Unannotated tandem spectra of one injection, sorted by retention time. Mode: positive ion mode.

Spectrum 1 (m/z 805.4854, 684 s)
[
184.0737   100
549.2733   36
497.3069   25
331.1851   16
335.2635   16
244.1378   13
803.4819   12
253.1058   11
357.1456   11
207.1018   10
381.2901   10
498.3095   9
95.0801   9
]

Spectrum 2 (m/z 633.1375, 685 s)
[
357.0673   100
301.0587   62
223.0625   62
285.0090   61
299.0642   50
356.0684   49
300.0634   43
355.0662   42
358.0705   41
287.0094   41
225.0614   39
224.0642   37
225.0464   34
226.0460   33
286.0076   33
227.0405   31
361.0263   31
359.0669   26
167.0532   23
288.0070   20
519.4120   19
371.1023   17
]

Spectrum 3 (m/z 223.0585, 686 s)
[
209.0120   100
190.9992   76
207.0339   48
155.9751   18
192.0020   17
171.0148   15
169.0331   10
96.9346   9
210.0134   9
214.9865   9
211.0042   9
114.9443   9
151.0203   8
133.0172   7
162.9679   7
132.9529   7
137.0064   7
187.9624   7
192.9965   7
137.9632   6
97.9424   6
177.9570   5
]

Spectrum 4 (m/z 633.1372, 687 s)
[
357.0670   100
355.0712   68
285.0095   55
287.0063   54
223.0643   49
301.0600   48
225.0581   46
356.0687   44
300.0610   44
299.0606   43
358.0686   36
361.0269   31
224.0651   31
286.0112   25
226.0478   25
277.1793   24
545.2566   22
227.0381   20
360.0288   20
519.4065   18
167.0532   18
359.0677   18
]

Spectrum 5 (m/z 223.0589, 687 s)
[
209.0114   100
207.0311   54
191.0018   51
210.0141   20
169.0344   18
192.0008   16
208.0301   12
177.9566   11
155.9720   11
214.9911   8
96.9354   7
171.0151   7
137.9601   6
196.9725   6
192.9986   5
207.0011   5
211.0125   5
194.9928   5
132.9602   4
140.9493   4
151.0235   4
102.9455   4
]

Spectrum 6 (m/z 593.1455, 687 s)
[
285.0096   100
355.0686   77
299.0609   64
239.0942   54
167.0539   33
266.9985   25
356.0700   24
300.0641   21
149.0452   19
418.9935   18
286.0116   17
240.0949   14
221.0795   13
281.0539   12
357.0688   12
344.9776   12
301.0583   12
287.0101   10
225.0419   8
419.9913   8
267.9997   8
241.0947   7
]

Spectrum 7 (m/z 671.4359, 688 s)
[
335.1814   100
391.2082   47
336.1837   14
392.2034   10
545.3878   7
313.2758   6
123.0611   6
669.4828   6
]

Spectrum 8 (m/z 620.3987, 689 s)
[
540.0064   100
477.9878   37
558.0164   32
393.9698   26
475.9947   22
455.9868   19
413.9771   14
415.9741   13
331.9541   12
541.0054   9
351.9594   8
289.9439   7
353.9549   6
457.9836   5
291.9383   5
269.9374   5
333.9504   4
478.9898   4
373.9648   4
329.9572   4
125.9898   4
290.9264   3
]

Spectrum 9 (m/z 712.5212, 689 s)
[
260.2374   100
248.2360   21
261.2398   18
532.4706   13
278.2489   11
231.2128   8
243.2092   8
272.2593   6
516.4801   5
597.4861   5
598.4831   5
533.4706   5
694.5148   5
502.4598   4
94.0653   4
304.2600   4
119.0823   4
147.1044   4
133.0976   3
514.4553   3
145.1011   3
]

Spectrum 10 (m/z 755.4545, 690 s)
[
184.0723   100
491.2623   48
629.4310   18
505.2758   17
506.2838   13
492.2614   10
630.4260   7
148.9945   6
307.2339   6
275.1991   5
753.4349   4
249.1896   4
125.0006   4
531.4136   4
249.0746   4
260.2411   4
185.0756   4
626.4494   3
491.4182   3
232.1756   3
278.2188   3
255.1283   3
]

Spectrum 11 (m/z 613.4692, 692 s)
[
335.2564   100
261.2208   97
259.2047   71
109.0998   64
595.4719   60
337.2726   55
159.1149   53
173.1301   50
133.0991   47
336.2574   47
149.1313   44
161.1327   41
145.0992   35
121.0992   34
135.1153   34
107.0834   34
147.1143   32
163.1467   31
333.2447   30
539.4455   29
521.4354   28
177.1630   28
]

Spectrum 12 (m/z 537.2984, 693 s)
[
256.2634   100
282.2786   32
497.2728   30
284.2936   30
535.3136   25
86.0959   19
535.3646   18
]

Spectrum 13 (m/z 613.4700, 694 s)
[
335.2576   100
261.2204   75
595.4716   56
159.1158   55
259.2060   47
337.2737   46
149.1319   43
147.1169   41
95.0843   40
133.0996   38
109.0990   38
121.0990   38
135.1161   35
161.1317   34
333.2411   33
336.2602   31
173.1321   31
119.0838   28
163.1476   28
521.4360   26
107.0833   26
145.1002   25
]

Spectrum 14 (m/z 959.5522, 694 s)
[
681.3457   100
682.3475   35
797.5094   12
335.2577   9
683.3506   7
519.2936   6
347.0880   5
798.5168   5
336.2642   5
]

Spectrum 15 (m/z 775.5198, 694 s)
[
335.2576   100
261.2212   25
336.2600   21
613.4825   13
135.1169   12
337.2700   11
369.2426   9
109.0995   8
147.1146   8
133.0996   7
173.1317   7
333.2426   7
614.4878   7
259.2020   6
131.0847   6
262.2264   6
121.1012   5
159.1147   5
301.2138   5
243.2104   5
595.4805   5
187.1449   5
]

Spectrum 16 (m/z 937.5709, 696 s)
[
335.2567   100
261.2204   29
336.2604   21
337.2718   12
259.2054   11
613.4863   9
149.1306   7
369.2454   7
595.4747   7
243.2083   6
159.1157   6
757.5261   6
145.0992   5
333.2413   5
405.2585   5
121.0995   5
145.0490   5
123.1162   5
163.1478   4
107.0844   4
185.1311   4
187.1444   4
]

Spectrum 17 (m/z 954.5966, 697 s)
[
335.2571   100
261.2179   23
336.2604   18
595.4696   16
613.4731   13
337.2724   10
259.2072   8
333.2432   7
614.4754   7
681.3428   7
163.1470   5
243.2114   5
596.4684   4
121.1006   4
107.0821   4
147.1158   4
317.2474   4
273.2181   4
241.1963   3
177.1655   3
149.1286   3
145.0986   3
]

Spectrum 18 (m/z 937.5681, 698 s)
[
335.2579   100
336.2607   24
261.2211   22
337.2695   16
259.2000   12
147.1176   11
369.2357   8
243.2158   8
319.2262   7
596.4624   6
262.2176   6
479.3008   6
131.0854   6
159.1130   6
387.2508   6
613.4885   6
301.2244   5
161.1307   5
595.4667   5
338.2781   5
722.5171   5
758.5300   5
]

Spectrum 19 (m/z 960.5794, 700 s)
[
960.5732   100
681.3444   21
682.3517   9
798.5201   2
683.3557   2
797.5152   2
365.1039   1
519.2837   1
]

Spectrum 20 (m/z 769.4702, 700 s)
[
184.0719   100
767.4722   96
519.2986   25
185.0737   17
599.4116   16
277.1788   16
261.2204   15
489.2546   13
183.0363   11
195.1008   10
131.0817   10
601.4298   10
490.2546   9
275.2059   9
491.2600   9
489.2255   9
194.9989   9
367.1738   8
]

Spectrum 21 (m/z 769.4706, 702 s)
[
767.4659   100
184.0725   47
491.2604   12
243.0852   8
489.2435   7
519.2844   7
492.2612   6
185.0759   5
313.2783   5
490.2438   5
261.2206   5
333.2446   5
93.0665   4
278.1854   4
181.0877   4
463.2661   4
117.0702   4
137.0230   4
185.0420   4
466.3045   4
106.0742   4
]

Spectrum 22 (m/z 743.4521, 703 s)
[
184.0733   100
491.2628   74
493.2765   49
307.2227   44
215.1822   26
333.2466   21
492.2577   19
306.2729   18
95.0833   17
629.4279   15
571.4782   15
741.4526   15
159.1091   14
121.1013   13
466.2952   12
494.2677   12
311.2680   12
194.9913   11
259.2148   11
109.0992   11
334.2397   10
277.1822   10
]

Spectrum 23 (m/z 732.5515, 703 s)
[
184.0719   100
552.4994   94
280.2626   77
262.2513   49
553.4990   41
534.4860   33
298.2740   32
570.5115   29
281.2619   20
263.2375   19
316.2838   18
272.2544   14
245.2267   11
587.4612   10
571.5063   9
277.1751   9
185.0765   8
299.2746   7
219.2206   6
554.5181   6
535.4945   6
97.0654   6
]

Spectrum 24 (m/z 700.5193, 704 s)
[
248.2348   100
184.0704   51
262.2526   38
249.2365   23
502.4643   17
236.2369   16
263.2530   13
503.4702   11
250.2567   10
682.5189   9
520.4757   8
266.2469   7
109.0998   7
95.0713   7
622.0219   7
521.4842   7
145.1011   6
248.1983   6
272.2543   6
211.0921   6
573.5010   6
385.7966   6
]

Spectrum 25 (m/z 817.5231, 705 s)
[
521.3181   100
184.0743   80
675.3619   33
779.4053   32
519.2819   32
815.5536   30
242.9607   29
122.1030   27
813.4886   27
]

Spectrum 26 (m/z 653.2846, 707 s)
[
579.2617   100
580.2659   44
594.2788   38
535.2687   22
621.2702   19
465.2346   18
480.2506   15
503.2408   12
561.2500   10
622.2655   9
593.2811   9
562.2586   8
466.2380   8
595.2869   8
580.2228   8
541.3599   8
650.5052   8
619.2448   6
594.2010   6
281.1519   6
121.1057   6
551.2722   6
]

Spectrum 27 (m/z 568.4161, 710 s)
[
145.1002   100
157.1002   73
119.0842   65
197.1310   61
159.1157   57
185.1325   56
173.1312   55
209.1305   51
171.1158   47
133.1004   45
183.1153   42
131.0837   38
105.0680   38
147.1173   38
107.0834   38
175.1473   38
195.1165   37
338.2582   34
143.0860   33
211.1478   31
187.1445   30
210.1371   30
]

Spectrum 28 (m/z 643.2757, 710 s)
[
517.3818   100
148.9948   67
333.1997   61
313.2759   55
247.1330   52
]

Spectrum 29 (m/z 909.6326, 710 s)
[
305.9788   100
743.4714   67
551.0967   62
]

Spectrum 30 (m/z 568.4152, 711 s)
[
145.1004   100
119.0845   67
133.1002   65
171.1158   64
157.1002   63
209.1320   57
197.1312   56
159.1157   54
173.1319   52
183.1162   51
211.1466   47
185.1306   40
175.1475   37
169.1003   37
105.0684   35
147.1152   33
195.1162   31
199.1462   31
107.0836   29
223.1477   28
131.0840   28
158.1073   27
]

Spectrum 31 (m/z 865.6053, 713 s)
[
865.6221   100
865.4070   5
]

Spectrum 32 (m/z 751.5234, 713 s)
[
259.2048   100
313.2752   92
333.2404   30
241.1951   24
625.4365   21
147.1186   20
314.2744   17
590.4852   15
184.0754   15
589.4644   15
121.0998   14
260.2107   13
185.1328   13
231.2066   12
161.1323   12
135.1204   10
175.1492   9
159.1138   9
626.4357   9
334.2505   9
145.1008   8
679.4937   8
]

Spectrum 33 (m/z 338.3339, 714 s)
[
135.1156   100
111.0780   76
107.0838   71
121.0990   70
95.0841   54
149.1310   51
97.0995   49
97.0634   47
114.0902   44
93.0682   44
109.1001   38
100.0753   35
125.0957   31
111.1163   31
139.1088   30
191.1780   29
163.1465   29
296.3329   28
303.3031   27
123.1158   27
321.3123   22
128.1056   20
]

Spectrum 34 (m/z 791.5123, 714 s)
[
184.0721   100
497.3058   41
621.3044   21
335.2545   17
535.2779   15
498.3116   12
622.2959   12
193.1507   10
284.8039   10
95.0809   8
337.2801   8
86.0948   7
789.4855   7
]

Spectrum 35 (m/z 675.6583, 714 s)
[
338.3427   100
321.3152   38
184.0719   37
303.3062   32
339.3466   27
135.1145   13
95.0826   9
149.1360   9
322.3215   9
240.2331   7
212.2005   6
268.2603   6
226.2168   6
198.1865   6
163.1500   6
109.1004   6
128.1055   6
304.3078   5
177.1622   5
185.0746   5
340.3458   5
114.0911   5
]

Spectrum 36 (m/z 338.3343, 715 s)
[
135.1156   100
107.0838   86
121.0991   85
97.0993   80
114.0895   75
95.0837   72
109.0991   71
97.0630   66
149.1309   66
93.0682   60
111.0789   59
100.0735   57
125.0948   46
139.1101   44
111.1149   43
296.3300   36
303.3019   35
321.3149   35
128.1060   30
177.1628   28
123.1148   28
163.1477   25
]

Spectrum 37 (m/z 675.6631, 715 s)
[
338.3407   100
321.3143   34
339.3445   23
303.3034   20
184.0732   14
149.1324   9
111.1154   6
163.1480   5
121.1001   5
322.3181   5
226.2153   5
198.1833   5
184.1690   5
156.1335   5
240.2319   5
95.0841   4
177.1624   4
170.1506   4
135.1155   4
128.1055   4
142.1194   4
123.1136   4
]

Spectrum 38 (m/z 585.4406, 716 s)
[
335.2592   100
145.0996   99
133.0981   88
567.4423   87
233.1893   84
199.1459   79
187.1490   77
213.1633   75
231.1725   72
147.1160   69
307.2277   69
215.1779   68
149.1304   68
135.1133   66
109.0981   65
201.1635   63
173.1314   62
493.4023   61
558.0159   61
159.1162   58
121.0992   57
568.4418   55
]

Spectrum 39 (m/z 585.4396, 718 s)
[
147.1153   100
335.2577   95
307.2264   89
135.1155   88
567.4403   87
173.1309   78
159.1161   77
133.0992   76
149.1308   76
215.1799   72
145.0997   70
187.1480   66
161.1315   63
109.0997   62
261.2216   62
493.4050   61
213.1631   53
233.1892   53
119.0842   52
121.0994   52
175.1456   46
107.0836   46
]

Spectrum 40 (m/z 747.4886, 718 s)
[
307.2259   100
335.2581   70
585.4477   25
308.2285   20
261.2224   18
215.1796   18
135.1157   17
145.1007   14
121.0991   14
109.0991   13
147.1153   12
233.1907   11
336.2624   11
159.1147   11
259.2042   10
149.1310   10
131.0845   9
184.0715   9
133.1012   9
586.4492   8
231.1749   8
173.1316   8
]

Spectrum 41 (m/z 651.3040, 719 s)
[
559.2697   100
619.2920   52
560.2747   37
620.2943   24
587.2655   24
588.2651   10
577.2812   8
549.2851   8
561.2757   7
621.2992   6
459.2171   6
473.2327   5
591.2911   5
578.2851   5
550.2828   3
503.2428   3
589.2749   3
]

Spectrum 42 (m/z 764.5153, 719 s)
[
184.0724   100
307.2263   41
335.2578   31
185.0742   20
336.2607   12
215.1789   9
233.1873   8
261.2206   7
567.4395   6
308.2265   6
135.1127   6
491.2586   6
121.1001   5
186.0774   5
585.4506   4
159.1157   4
149.1311   4
133.0997   3
761.5897   3
147.1165   3
173.1304   3
]

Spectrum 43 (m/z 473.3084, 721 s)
[
361.1938   100
305.1306   83
249.0694   53
362.1940   17
417.2520   17
307.1061   9
306.1370   8
251.0492   8
250.0706   6
361.1438   5
109.0660   4
203.1268   3
155.0301   3
]

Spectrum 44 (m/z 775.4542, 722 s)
[
772.4947   100
307.2267   59
771.4888   45
773.5009   44
469.2819   44
335.2595   35
184.0733   21
493.2774   21
127.0368   16
492.2688   15
95.0843   14
335.1504   14
107.0834   13
497.2954   13
189.0033   12
308.2320   12
135.1159   12
470.2766   12
179.0077   12
304.1238   11
522.3029   11
336.1655   11
]

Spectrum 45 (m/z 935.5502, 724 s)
[
769.4877   100
770.4912   43
657.3394   18
771.4924   18
313.2729   11
657.3786   9
491.2593   8
658.3373   8
311.2566   8
519.2925   8
681.3412   8
347.1060   7
274.2689   6
765.4525   5
335.2495   5
]

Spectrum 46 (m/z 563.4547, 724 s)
[
313.2733   100
307.2289   70
233.1890   53
215.1773   52
149.1312   38
314.2766   27
135.1150   27
123.1143   19
308.2325   19
159.1134   18
109.0997   16
205.1931   14
147.1138   14
121.0987   14
173.1340   13
234.1934   12
145.1004   12
95.0839   11
125.0961   11
545.4579   11
239.2331   11
93.0673   10
]

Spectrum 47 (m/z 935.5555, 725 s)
[
935.5681   100
769.4855   26
770.4932   10
657.3489   8
681.3459   7
491.2603   3
658.3702   3
769.4128   2
769.3456   2
771.5039   2
495.2769   2
320.1578   1
240.2352   1
311.2595   1
415.1071   1
204.9407   1
335.2202   1
]

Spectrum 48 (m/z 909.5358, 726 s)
[
653.3158   100
769.4802   71
659.3596   41
770.4865   35
654.3261   34
491.2585   27
660.3559   24
747.5085   21
307.2248   16
347.0977   12
748.5078   11
314.2744   10
655.3077   10
492.2598   8
519.2781   8
771.4849   8
124.0877   8
233.1901   8
335.2531   6
309.2415   6
329.9580   6
653.2004   6
]

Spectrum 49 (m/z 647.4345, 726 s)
[
335.1826   100
391.2106   64
336.1841   31
313.2733   16
392.2101   11
519.4006   10
520.3954   10
93.0684   8
645.4819   7
207.1348   7
387.2376   5
]

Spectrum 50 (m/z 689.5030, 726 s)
[
575.4973   100
686.4399   68
687.4412   63
361.2754   45
169.0252   44
263.1265   41
133.0976   38
673.5124   35
]

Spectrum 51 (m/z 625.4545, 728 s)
[
622.0286   100
623.0323   43
540.0056   14
477.9884   6
541.0111   5
558.0171   4
455.9886   4
475.9912   4
393.9684   4
]

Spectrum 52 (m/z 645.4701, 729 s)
[
519.4037   100
333.1992   62
335.1802   58
207.1415   54
643.4559   48
277.1768   46
163.0871   37
227.1368   29
336.1892   28
392.2264   28
359.1157   28
338.2702   27
197.0770   26
95.0866   24
]

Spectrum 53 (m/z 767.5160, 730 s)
[
491.2625   100
313.2720   68
219.1753   67
587.4624   61
275.2002   58
519.2922   56
184.0725   43
307.2247   30
335.2566   26
588.4669   24
492.2674   20
135.1126   17
105.0696   16
589.4724   15
349.2381   13
653.4677   13
179.1402   12
276.2022   11
235.2057   10
314.2758   9
220.1695   9
215.1764   9
]

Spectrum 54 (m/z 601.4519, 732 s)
[
183.1123   100
209.0771   98
237.1134   97
599.4495   96
175.1235   79
221.1532   75
297.1577   67
278.1388   66
239.1359   63
]

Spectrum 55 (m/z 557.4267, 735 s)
[
184.8890   100
477.4120   47
154.0815   46
203.1761   43
204.1275   41
101.0722   40
334.1990   39
109.0950   38
297.2664   37
]

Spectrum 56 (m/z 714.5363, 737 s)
[
262.2521   100
263.2555   21
516.4777   14
280.2624   14
250.2525   12
534.4878   9
272.2578   5
517.4795   5
233.2254   4
518.4911   4
504.4773   4
245.2258   3
535.4904   3
]

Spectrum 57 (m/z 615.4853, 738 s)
[
337.2744   100
261.2192   77
597.4849   73
335.2577   69
149.1303   63
109.1010   40
147.1149   39
95.0832   38
133.0980   36
173.1307   34
135.1156   34
187.1463   32
263.2370   32
523.4565   30
541.4576   26
107.0820   26
93.0672   24
119.0834   23
336.2602   23
121.0998   22
287.2333   22
161.1309   21
]

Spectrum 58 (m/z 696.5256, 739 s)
[
262.2520   100
263.2552   21
516.4795   12
280.2648   9
250.2499   8
518.4960   6
272.2574   5
517.4793   4
504.4775   3
]

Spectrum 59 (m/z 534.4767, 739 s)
[
262.2523   100
250.2507   17
263.2513   14
280.2622   13
94.0637   8
233.2224   5
234.2306   4
245.2267   4
193.1968   3
133.0954   3
254.2738   3
282.2733   3
107.0844   3
]

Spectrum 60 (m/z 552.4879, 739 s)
[
262.2514   100
550.6257   24
250.2517   22
263.2518   20
280.2601   16
197.1307   14
145.0995   12
211.1478   9
146.0984   8
157.1026   8
131.0828   8
105.0728   8
133.0972   7
169.0941   7
175.1501   7
201.1548   6
121.1051   6
210.1377   6
147.1201   6
251.2543   5
160.1342   5
196.1273   5
]

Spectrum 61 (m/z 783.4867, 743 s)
[
184.0726   100
505.2726   10
146.9814   9
185.0737   7
519.3004   7
599.5001   4
520.2920   4
654.4769   4
506.2827   3
]

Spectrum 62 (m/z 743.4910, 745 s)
[
262.2534   100
184.0716   64
414.2159   29
263.2550   20
534.4855   14
354.1898   14
250.2585   13
442.2472   13
272.2541   12
280.2596   11
357.1973   11
629.4756   10
251.2546   10
516.4825   10
424.2344   9
608.4130   8
135.1153   8
518.5018   7
590.4131   7
181.0543   7
587.2967   7
389.1875   7
]

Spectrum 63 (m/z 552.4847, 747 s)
[
262.2518   100
250.2529   20
133.1007   20
263.2524   19
157.1005   15
209.1319   14
159.1203   13
145.0983   13
143.0852   13
175.1498   12
119.0880   12
197.1290   11
280.2610   11
121.1011   10
210.1416   10
171.1177   10
550.6355   9
169.1023   9
213.1571   9
173.1309   9
161.1316   8
147.1127   8
]

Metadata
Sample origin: Homo sapiens and Solanum lycopersicum mixture
Mass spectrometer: maXis
Extract: 70/30 methanol/water, SPE Oasis HLB
Material: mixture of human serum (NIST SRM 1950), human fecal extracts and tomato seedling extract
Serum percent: 25
Study: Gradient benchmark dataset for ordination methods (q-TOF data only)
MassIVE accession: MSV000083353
